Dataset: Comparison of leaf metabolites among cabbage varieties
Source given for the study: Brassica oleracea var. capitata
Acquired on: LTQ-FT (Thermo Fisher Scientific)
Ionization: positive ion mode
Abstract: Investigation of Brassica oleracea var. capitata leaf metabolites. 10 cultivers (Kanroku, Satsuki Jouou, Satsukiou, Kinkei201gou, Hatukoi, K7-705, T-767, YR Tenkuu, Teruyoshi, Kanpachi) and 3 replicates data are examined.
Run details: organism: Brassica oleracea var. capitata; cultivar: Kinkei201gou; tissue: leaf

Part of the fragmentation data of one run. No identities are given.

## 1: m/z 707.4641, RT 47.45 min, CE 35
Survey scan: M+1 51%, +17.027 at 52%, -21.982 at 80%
595.449 100.0; 613.612 6.6; 689.209 3.7; 577.375 3.5; 521.471 3.1

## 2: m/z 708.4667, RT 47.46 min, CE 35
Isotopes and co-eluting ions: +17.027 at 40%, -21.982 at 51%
596.513 100.0; 595.460 44.2; 614.585 10.9; 499.607 7.2; 522.336 5.9; 539.560 5.9; 613.524 5.0; 610.480 4.0; 498.520 3.6; 521.486 3.5

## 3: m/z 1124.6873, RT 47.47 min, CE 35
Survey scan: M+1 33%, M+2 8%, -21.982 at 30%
1066.637 100.0; 1065.685 86.1; 1106.625 25.1; 1105.661 20.2; 995.607 7.3; 994.580 7.0; 1038.624 3.8; 1096.654 3.2; 1095.655 3.0

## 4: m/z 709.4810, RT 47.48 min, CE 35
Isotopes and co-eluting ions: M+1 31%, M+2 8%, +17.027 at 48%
597.473 100.0

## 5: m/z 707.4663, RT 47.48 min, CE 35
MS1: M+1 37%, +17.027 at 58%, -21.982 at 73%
595.531 100.0; 594.899 7.9; 613.638 5.4; 577.659 4.0; 609.373 3.3

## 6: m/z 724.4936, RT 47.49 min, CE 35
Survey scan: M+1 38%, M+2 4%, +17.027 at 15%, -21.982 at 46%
612.568 100.0; 641.233 99.8; 626.488 89.5; 706.415 76.5; 696.679 64.6; 666.594 63.9; 409.478 62.1; 445.248 58.5; 695.387 51.9; 624.287 49.7; 443.805 49.6; 316.909 46.5; 416.226 44.9; 652.571 44.0; 467.139 43.0; 594.153 43.0; 318.395 42.1; 243.179 40.7

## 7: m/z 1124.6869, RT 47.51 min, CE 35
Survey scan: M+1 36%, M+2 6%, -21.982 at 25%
1066.630 100.0; 1065.639 60.8; 1106.648 25.1; 1105.674 13.4; 995.607 6.4; 994.472 4.3; 1038.722 4.2; 1096.653 3.1

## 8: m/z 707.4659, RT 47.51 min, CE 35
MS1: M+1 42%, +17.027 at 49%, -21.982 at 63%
595.454 100.0; 613.597 5.0; 689.301 3.7

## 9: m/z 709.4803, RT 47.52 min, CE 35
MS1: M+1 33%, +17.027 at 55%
597.393 100.0; 611.484 8.0; 691.323 8.0; 579.673 5.6; 595.948 3.3

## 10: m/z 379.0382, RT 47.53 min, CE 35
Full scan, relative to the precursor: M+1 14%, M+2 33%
310.948 100.0; 309.963 32.8

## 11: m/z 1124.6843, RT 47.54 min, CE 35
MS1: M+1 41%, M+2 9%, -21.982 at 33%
1066.571 100.0; 1065.643 64.5; 1106.632 27.4; 1105.607 14.2; 995.612 6.4; 994.559 4.7; 1096.663 4.4; 1038.602 4.1

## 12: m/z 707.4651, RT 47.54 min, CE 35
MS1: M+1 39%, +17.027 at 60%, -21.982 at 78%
595.515 100.0; 613.499 13.5; 689.334 7.1; 675.551 4.4; 521.680 4.1; 351.076 4.1; 412.790 3.5; 499.467 3.2

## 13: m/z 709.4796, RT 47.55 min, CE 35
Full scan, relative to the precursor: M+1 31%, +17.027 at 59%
597.429 100.0; 691.350 3.8

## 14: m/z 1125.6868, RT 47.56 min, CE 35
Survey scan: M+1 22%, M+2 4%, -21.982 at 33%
1066.763 100.0; 1067.658 74.0; 1106.675 25.0; 1107.667 23.4; 1066.079 18.3; 995.618 7.2; 996.574 6.1; 1096.649 3.6; 1097.721 3.5; 1038.560 3.3

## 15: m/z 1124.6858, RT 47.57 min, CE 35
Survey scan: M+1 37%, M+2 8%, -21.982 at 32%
1066.618 100.0; 1065.688 98.9; 1106.613 25.4; 1105.622 22.7; 995.681 7.1; 994.580 5.9; 1038.626 4.7; 1096.718 4.0; 1095.657 3.6; 1037.674 3.5

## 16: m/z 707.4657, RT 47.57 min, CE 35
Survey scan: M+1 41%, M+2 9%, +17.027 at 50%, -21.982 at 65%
595.512 100.0; 613.665 7.3; 539.331 4.5; 521.617 3.8; 577.484 3.3; 525.173 3.1

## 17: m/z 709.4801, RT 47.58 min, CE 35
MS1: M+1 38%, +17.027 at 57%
597.438 100.0

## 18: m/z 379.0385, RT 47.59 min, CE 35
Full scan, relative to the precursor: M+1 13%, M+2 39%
310.961 100.0; 309.997 30.4

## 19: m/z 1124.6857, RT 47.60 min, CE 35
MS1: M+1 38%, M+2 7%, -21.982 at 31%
1065.620 100.0; 1066.609 91.6; 1105.664 25.0; 1106.671 22.6; 994.583 7.8; 995.641 7.1; 1095.571 4.2; 1038.638 3.6; 1096.715 3.6; 1037.600 3.1

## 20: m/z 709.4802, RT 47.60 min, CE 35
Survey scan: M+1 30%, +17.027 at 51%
597.537 100.0; 596.847 15.4

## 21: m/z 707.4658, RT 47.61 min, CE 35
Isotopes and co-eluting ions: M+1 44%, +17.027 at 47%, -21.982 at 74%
595.446 100.0; 613.514 5.5; 577.509 3.5

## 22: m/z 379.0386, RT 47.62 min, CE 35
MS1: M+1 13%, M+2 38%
310.939 100.0; 309.930 30.4

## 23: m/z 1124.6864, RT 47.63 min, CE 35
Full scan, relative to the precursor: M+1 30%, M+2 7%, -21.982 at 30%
1066.647 100.0; 1065.649 43.7; 1106.653 23.4; 1105.723 11.6; 995.641 7.2; 1096.632 3.8; 994.635 3.5; 1038.683 3.2

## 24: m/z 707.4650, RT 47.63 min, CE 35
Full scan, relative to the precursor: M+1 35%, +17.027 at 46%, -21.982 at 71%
595.463 100.0; 689.484 4.0; 613.606 3.8; 577.513 3.1

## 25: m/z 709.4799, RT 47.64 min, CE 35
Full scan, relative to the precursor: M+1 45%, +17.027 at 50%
597.501 100.0; 596.898 23.4; 611.279 3.1; 691.563 3.0

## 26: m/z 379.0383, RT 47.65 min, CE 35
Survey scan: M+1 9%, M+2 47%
310.983 100.0; 309.988 31.1

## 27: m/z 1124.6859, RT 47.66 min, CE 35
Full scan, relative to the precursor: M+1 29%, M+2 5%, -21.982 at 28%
1066.615 100.0; 1065.587 36.9; 1106.632 24.7; 1105.660 7.7; 995.662 6.0; 1038.604 4.3; 1096.736 3.5; 994.526 3.4

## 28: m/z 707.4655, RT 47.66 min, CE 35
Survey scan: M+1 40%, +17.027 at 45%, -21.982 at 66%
595.569 100.0; 613.397 7.3; 675.430 6.9; 609.245 6.1; 577.705 4.0; 521.501 3.3

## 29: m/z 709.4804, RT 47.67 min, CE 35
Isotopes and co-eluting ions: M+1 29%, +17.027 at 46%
597.454 100.0; 596.783 16.2

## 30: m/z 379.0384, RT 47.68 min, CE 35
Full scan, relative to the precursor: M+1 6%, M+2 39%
310.982 100.0; 310.006 30.7

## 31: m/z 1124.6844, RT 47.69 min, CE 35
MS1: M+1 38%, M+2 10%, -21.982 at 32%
1065.690 100.0; 1066.634 86.0; 1105.625 22.2; 1106.626 22.2; 994.574 7.6; 995.551 6.9; 1038.644 4.0; 1037.674 3.4; 1095.560 3.4; 1096.725 3.3

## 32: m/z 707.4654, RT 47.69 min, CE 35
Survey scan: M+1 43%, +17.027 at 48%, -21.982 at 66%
595.560 100.0; 594.933 4.9; 613.407 3.7

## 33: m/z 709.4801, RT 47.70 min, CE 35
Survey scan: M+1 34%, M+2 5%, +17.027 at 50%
597.531 100.0; 596.611 15.4; 690.466 7.7; 691.412 6.9; 611.451 6.0; 595.737 4.8; 366.314 3.9; 673.526 3.2

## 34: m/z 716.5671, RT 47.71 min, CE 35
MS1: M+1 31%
604.472 100.0; 573.315 23.4; 699.445 21.3; 252.287 20.4; 404.243 20.2; 509.517 19.0; 591.813 18.4; 214.259 18.2; 576.705 16.0; 442.292 16.0; 536.585 14.3; 445.040 14.0; 367.348 9.1; 208.106 9.1; 554.844 8.7; 389.180 7.2; 388.462 7.2; 429.262 6.2

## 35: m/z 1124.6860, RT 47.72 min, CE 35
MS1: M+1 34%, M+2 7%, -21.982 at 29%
1066.599 100.0; 1065.586 35.2; 1106.678 24.8; 1105.876 9.8; 995.522 6.3; 1038.626 4.0; 1096.675 3.9; 994.481 3.2

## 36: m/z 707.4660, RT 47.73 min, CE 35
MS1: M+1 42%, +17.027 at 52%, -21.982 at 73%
595.485 100.0; 613.654 10.5; 609.497 6.9; 689.482 4.4; 507.414 3.4

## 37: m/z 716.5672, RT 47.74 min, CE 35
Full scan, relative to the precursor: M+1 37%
604.531 100.0; 504.441 71.6; 554.727 49.4; 655.624 31.4; 701.157 31.4; 573.302 28.8; 698.646 26.5; 599.243 26.0; 607.427 22.5; 379.248 21.1; 465.362 20.3; 444.156 19.9; 590.559 19.9; 563.094 19.6; 575.580 16.9; 338.010 15.0; 618.511 13.3; 505.291 12.5

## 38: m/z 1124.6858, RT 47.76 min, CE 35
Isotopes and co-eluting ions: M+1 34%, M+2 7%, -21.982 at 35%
1066.634 100.0; 1065.593 60.1; 1106.768 23.1; 1105.790 18.4; 995.716 7.0; 994.596 4.6; 1038.644 4.6; 1096.614 3.5

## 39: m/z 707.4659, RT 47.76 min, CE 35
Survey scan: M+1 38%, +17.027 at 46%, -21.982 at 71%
595.493 100.0; 613.529 11.2; 609.648 7.6; 539.403 5.9; 597.004 5.5; 283.138 4.4; 503.504 3.8; 689.400 3.1; 521.430 3.1

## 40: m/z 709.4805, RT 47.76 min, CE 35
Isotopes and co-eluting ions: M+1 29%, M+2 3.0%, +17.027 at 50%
597.419 100.0; 691.486 3.9; 611.341 3.1

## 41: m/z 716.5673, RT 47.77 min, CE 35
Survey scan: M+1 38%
554.333 100.0; 604.274 76.3; 491.420 56.1; 505.584 55.5; 309.365 48.9; 627.438 48.0; 618.530 46.2; 698.010 38.6; 569.637 32.9; 503.148 31.7; 674.262 26.7; 573.537 25.4; 609.017 23.7; 223.234 23.6; 576.085 23.1; 517.244 20.6; 698.751 16.4; 689.365 16.2

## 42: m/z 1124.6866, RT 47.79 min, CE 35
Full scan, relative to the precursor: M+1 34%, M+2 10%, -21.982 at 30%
1065.617 100.0; 1066.594 98.3; 1106.616 25.4; 1105.660 21.0; 994.559 7.7; 995.558 6.2; 1095.622 4.3; 1038.641 3.7; 1037.664 3.3; 1096.583 3.2

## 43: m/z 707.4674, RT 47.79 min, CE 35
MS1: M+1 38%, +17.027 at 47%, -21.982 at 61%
595.483 100.0; 613.662 4.8; 689.552 3.5

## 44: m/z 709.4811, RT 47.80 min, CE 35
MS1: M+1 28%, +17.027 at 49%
597.572 100.0; 596.906 40.5; 611.345 3.2

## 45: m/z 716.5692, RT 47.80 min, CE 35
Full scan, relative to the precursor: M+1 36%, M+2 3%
604.527 100.0; 618.725 63.7; 575.658 58.9; 573.797 42.7; 554.724 40.9; 429.097 39.0; 411.420 30.1; 667.319 29.7; 370.926 16.5; 319.211 14.2; 580.326 14.0; 605.188 9.9; 505.095 9.9; 589.791 9.3; 684.361 7.3; 596.066 5.9

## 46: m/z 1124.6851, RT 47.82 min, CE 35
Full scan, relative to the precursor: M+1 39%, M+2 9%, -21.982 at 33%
1065.685 100.0; 1066.623 85.2; 1105.665 23.9; 1106.630 19.9; 994.592 7.4; 995.618 5.5; 1095.598 4.1; 1037.666 4.1; 1038.673 3.5; 1096.641 3.4

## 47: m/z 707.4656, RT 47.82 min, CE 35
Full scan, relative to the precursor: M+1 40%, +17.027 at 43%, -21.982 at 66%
595.449 100.0; 521.326 8.8; 613.608 8.0; 689.552 3.5

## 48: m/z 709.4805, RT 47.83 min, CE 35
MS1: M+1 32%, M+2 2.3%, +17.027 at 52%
597.436 100.0; 596.662 7.0

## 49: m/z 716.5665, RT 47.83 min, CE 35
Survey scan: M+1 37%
695.061 100.0; 657.386 85.3; 575.630 72.0; 698.569 69.7; 605.702 54.6; 478.561 54.5; 493.490 54.3; 459.065 37.8; 618.321 36.5; 470.188 33.3; 457.266 27.6; 416.403 26.9; 596.853 25.6; 670.657 25.0; 697.666 24.7; 604.336 19.0; 554.397 19.0; 375.097 18.9

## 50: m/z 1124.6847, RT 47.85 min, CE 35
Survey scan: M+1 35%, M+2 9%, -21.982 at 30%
1066.632 100.0; 1065.648 99.4; 1106.605 26.5; 1105.630 22.9; 994.616 7.4; 995.700 6.9; 1038.741 3.7; 1095.596 3.6; 1096.707 3.2

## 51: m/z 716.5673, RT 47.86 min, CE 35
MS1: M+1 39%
700.230 100.0; 554.489 81.9; 493.751 69.8; 604.204 59.1; 618.461 53.2; 541.326 44.3; 492.176 42.1; 462.079 31.3; 672.155 25.3; 688.624 20.8; 437.317 18.5; 696.741 13.1; 443.367 12.9

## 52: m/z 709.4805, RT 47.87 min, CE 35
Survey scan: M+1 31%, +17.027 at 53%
597.559 100.0; 691.612 7.8; 638.357 6.9; 596.341 5.3; 614.532 4.9; 611.234 4.0; 387.388 3.9; 649.326 3.7; 544.134 3.5; 510.396 3.3; 541.195 3.2

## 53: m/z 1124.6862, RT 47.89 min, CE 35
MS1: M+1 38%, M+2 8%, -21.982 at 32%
1066.631 100.0; 1065.640 77.3; 1106.640 24.1; 1105.622 18.1; 995.604 6.4; 994.613 5.6; 1038.700 4.3; 1096.602 4.0; 1037.786 3.8

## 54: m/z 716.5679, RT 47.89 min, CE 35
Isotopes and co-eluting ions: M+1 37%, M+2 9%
604.424 100.0; 554.638 48.0; 618.430 47.8; 573.321 34.3; 379.057 28.2; 670.657 27.5; 602.619 26.0; 700.412 22.9; 592.218 17.1; 504.545 16.4; 697.988 13.3; 297.079 11.0; 492.157 10.6; 586.320 9.3; 668.049 8.1; 603.229 7.6; 371.113 4.8

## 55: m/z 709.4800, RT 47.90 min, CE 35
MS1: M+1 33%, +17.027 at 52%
597.404 100.0; 691.613 7.8; 523.414 5.4; 687.038 4.4; 611.317 3.6; 677.769 3.4; 497.439 3.4; 579.627 3.3

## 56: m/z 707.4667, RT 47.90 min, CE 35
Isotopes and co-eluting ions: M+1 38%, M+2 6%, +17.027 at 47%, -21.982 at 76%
595.409 100.0; 613.510 6.9; 577.387 5.5; 609.418 4.2

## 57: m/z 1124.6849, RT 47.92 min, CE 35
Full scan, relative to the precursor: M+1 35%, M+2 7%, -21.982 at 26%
1066.625 100.0; 1065.600 95.4; 1106.609 26.2; 1105.624 20.3; 994.524 7.2; 995.637 6.8; 1038.704 4.2; 1095.584 3.8; 1037.551 3.5; 1096.597 3.5

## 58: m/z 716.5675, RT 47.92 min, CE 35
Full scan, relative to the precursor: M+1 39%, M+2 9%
492.509 100.0; 491.527 65.8; 656.772 52.4; 554.660 46.2; 618.470 40.3; 473.214 38.5; 600.532 35.5; 573.240 34.5; 602.673 33.7; 583.408 30.1; 466.380 27.5; 390.328 24.9; 575.180 22.9; 568.284 21.4; 504.337 16.3; 503.464 12.9; 672.792 11.9; 596.292 11.8

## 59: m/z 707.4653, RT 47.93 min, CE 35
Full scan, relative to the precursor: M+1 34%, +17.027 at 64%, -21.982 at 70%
595.590 100.0; 613.488 11.1; 594.954 5.9; 521.406 5.1; 577.457 4.9; 689.524 3.7; 539.401 3.4; 573.469 3.4

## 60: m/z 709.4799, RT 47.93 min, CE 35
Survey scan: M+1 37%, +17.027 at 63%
597.459 100.0

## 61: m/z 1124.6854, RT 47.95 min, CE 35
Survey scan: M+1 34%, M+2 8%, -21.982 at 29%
1066.597 100.0; 1065.630 66.7; 1106.584 25.8; 1105.628 15.4; 995.681 6.3; 994.536 5.0; 1038.622 3.6; 1096.601 3.4

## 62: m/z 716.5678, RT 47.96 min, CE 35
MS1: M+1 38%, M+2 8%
466.512 100.0; 491.732 94.5; 573.436 61.4; 618.368 55.7; 575.092 46.2; 680.527 31.9; 684.106 30.2; 493.343 29.1; 492.419 23.2; 672.569 22.0; 667.386 20.4; 679.165 17.4; 449.269 16.6; 598.041 15.5; 475.406 14.6; 683.196 11.2; 282.157 10.1; 604.372 8.5

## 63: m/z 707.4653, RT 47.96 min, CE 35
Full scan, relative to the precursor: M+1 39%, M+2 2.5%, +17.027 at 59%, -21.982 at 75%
595.562 100.0; 613.548 6.7; 577.401 3.5; 408.734 3.3; 647.479 3.3; 521.315 3.3

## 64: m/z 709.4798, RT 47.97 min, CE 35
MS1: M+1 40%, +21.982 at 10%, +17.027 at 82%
597.600 100.0; 596.919 17.8; 611.314 7.4; 615.655 4.3; 595.357 3.2

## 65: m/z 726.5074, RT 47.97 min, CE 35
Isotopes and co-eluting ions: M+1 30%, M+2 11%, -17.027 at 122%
628.424 100.0; 708.492 61.8; 612.351 43.4; 668.044 35.4; 367.229 31.9; 642.315 23.5; 609.338 22.2; 671.868 21.6; 413.123 19.7; 626.867 18.8; 614.354 17.8; 635.292 16.4; 640.872 15.4; 316.167 12.3; 483.122 11.3; 595.006 8.4; 447.141 7.9; 690.255 5.5

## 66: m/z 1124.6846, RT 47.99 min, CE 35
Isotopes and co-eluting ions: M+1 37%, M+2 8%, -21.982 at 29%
1066.625 100.0; 1065.671 96.5; 1106.617 25.4; 1105.611 21.1; 994.578 7.0; 995.617 6.4; 1038.620 3.7; 1095.588 3.4; 1096.617 3.4; 1037.598 3.1

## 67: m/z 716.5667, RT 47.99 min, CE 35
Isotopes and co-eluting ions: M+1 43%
492.385 100.0; 491.235 71.6; 465.128 40.1; 573.237 23.2; 466.531 15.6; 698.984 14.4; 618.382 13.7; 595.555 12.5; 554.438 10.2; 418.495 9.6; 552.314 6.0; 520.465 5.1; 475.511 4.9; 509.116 4.4; 680.423 3.9; 254.949 3.5

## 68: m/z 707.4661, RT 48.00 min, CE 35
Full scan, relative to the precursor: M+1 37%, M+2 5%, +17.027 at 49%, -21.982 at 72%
595.541 100.0; 613.557 4.7

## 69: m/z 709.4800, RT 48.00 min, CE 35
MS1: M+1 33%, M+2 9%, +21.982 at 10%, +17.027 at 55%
597.425 100.0; 691.304 3.6

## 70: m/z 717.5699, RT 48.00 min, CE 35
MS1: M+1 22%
605.382 100.0; 554.547 97.4; 619.430 49.4; 574.523 42.3; 555.505 32.4; 699.529 30.2; 491.232 30.1; 333.201 28.9; 531.221 28.2; 597.606 23.0; 567.191 21.7; 601.370 21.7; 575.152 21.5; 467.269 16.2; 380.288 16.0; 492.924 15.8; 701.386 14.5; 317.287 13.8

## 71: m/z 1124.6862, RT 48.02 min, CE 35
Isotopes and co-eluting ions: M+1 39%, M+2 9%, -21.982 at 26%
1066.666 100.0; 1065.787 82.5; 1106.685 24.7; 1105.776 19.1; 995.562 7.9; 1096.701 5.3; 994.573 5.2; 1038.692 4.1

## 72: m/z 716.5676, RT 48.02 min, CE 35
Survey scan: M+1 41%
492.250 100.0; 554.444 93.7; 491.382 60.3; 466.268 36.4; 465.298 27.7; 533.418 23.7; 688.939 23.3; 503.332 20.6; 578.456 18.0; 604.277 17.1; 698.801 16.7; 605.722 16.4; 566.389 15.5; 573.327 15.4; 575.509 13.1; 549.201 13.0; 408.219 11.1; 467.174 7.8

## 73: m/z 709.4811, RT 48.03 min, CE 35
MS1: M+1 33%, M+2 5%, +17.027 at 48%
597.563 100.0; 596.760 19.2; 691.210 7.1; 611.550 3.7; 690.585 3.1

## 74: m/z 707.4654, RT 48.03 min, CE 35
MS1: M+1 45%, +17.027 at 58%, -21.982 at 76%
595.476 100.0; 499.308 8.1; 613.539 6.1; 577.730 5.2; 503.665 4.8; 439.216 4.7; 411.325 4.6; 279.260 4.6; 405.035 4.3; 689.304 4.2; 464.278 4.1; 661.079 4.0; 690.231 3.7; 597.216 3.0
